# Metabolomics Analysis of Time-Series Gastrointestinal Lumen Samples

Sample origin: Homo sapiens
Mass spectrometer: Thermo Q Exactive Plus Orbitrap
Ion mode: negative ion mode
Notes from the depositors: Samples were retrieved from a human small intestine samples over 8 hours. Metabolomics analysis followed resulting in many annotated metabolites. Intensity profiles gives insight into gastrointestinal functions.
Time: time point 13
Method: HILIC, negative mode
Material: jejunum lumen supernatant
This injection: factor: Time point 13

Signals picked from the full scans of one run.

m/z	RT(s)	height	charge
131.033	148	5.6e5	-
171.010	148	1.3e5	-
350.121	149	2.0e5	1
323.076	149	1.2e5	-
187.060	149	4.1e5	1
265.071	149	2.9e5	-
205.049	149	2.0e5	1
144.922	150	5.8e5	-
166.049	150	3.2e5	1
85.028	150	3.2e5	-
171.830	150	9.6e4	-
197.021	150	5.8e5	1
89.023	150	5.2e5	-
132.866	150	4.1e5	-
116.927	150	3.1e5	-
136.861	150	1.3e5	-
227.091	150	1.3e5	-
83.012	150	9.4e4	-
134.863	151	3.0e5	-
266.017	151	1.3e5	2
89.023	151	4.7e5	1
129.018	151	3.7e5	-
301.012	151	1.8e5	1
182.044	152	1.7e5	1
202.107	153	6.9e5	-
144.922	153	6.0e5	-
287.022	153	5.3e5	2
515.303	153	4.6e5	1
432.310	153	4.3e5	1
167.033	153	3.5e5	1
108.020	153	2.7e5	1
251.055	153	2.5e5	-
169.832	153	2.0e5	-
123.043	153	1.8e5	-
167.835	153	1.8e5	-
379.128	153	1.4e5	-
155.070	153	1.4e5	-
168.029	153	1.3e5	-
205.016	153	9.6e4	-
65.013	154	2.7e5	-
159.028	155	3.0e5	1
273.061	155	1.5e5	-
111.018	155	5.7e5	-
129.054	155	3.0e5	1
177.021	155	1.8e5	-
97.028	155	2.4e5	-
158.081	156	7.2e5	1
184.060	156	4.2e5	1
116.927	156	3.4e5	-
232.975	156	1.6e5	-
160.934	156	1.1e5	-
61.987	157	4.8e5	-
115.919	158	7.2e5	-
112.984	158	3.9e5	-
116.927	158	3.5e5	-
173.044	158	3.3e5	-
211.018	158	5.1e5	1
258.991	158	3.1e5	-
217.051	158	1.6e5	-
213.039	158	1.1e5	-
253.028	159	1.0e5	-
115.919	159	7.2e5	-
129.018	159	2.9e5	-
210.024	159	1.1e5	-
144.922	159	6.1e5	-
156.065	159	1.2e5	-
147.065	159	1.1e5	-
111.007	159	1.1e5	-
112.984	160	3.9e5	-
225.039	160	2.2e5	1
169.049	160	4.2e5	1
391.123	160	1.1e5	-
228.050	162	2.9e5	-
279.056	163	1.1e5	-
241.082	163	6.5e5	1
246.991	163	6.3e5	1
195.076	163	1.2e5	-
115.919	163	7.3e5	-
215.055	163	2.2e5	-
144.922	164	5.5e5	-
141.054	164	1.0e5	-
170.044	164	2.6e5	-
129.018	165	2.6e5	-
276.111	165	2.3e5	1
240.134	165	5.1e5	1
115.919	165	7.3e5	-
286.140	165	1.8e5	1
144.922	166	5.4e5	-
131.033	166	7.3e5	-
202.107	167	5.8e5	1
183.065	167	3.0e5	-
232.975	168	5.4e5	1
147.065	168	4.4e5	1
144.922	169	5.6e5	-
112.984	169	3.5e5	-
115.919	170	7.4e5	-
159.065	172	6.3e5	1
157.013	172	5.8e5	-
277.058	174	4.5e5	1
209.021	174	4.0e5	1
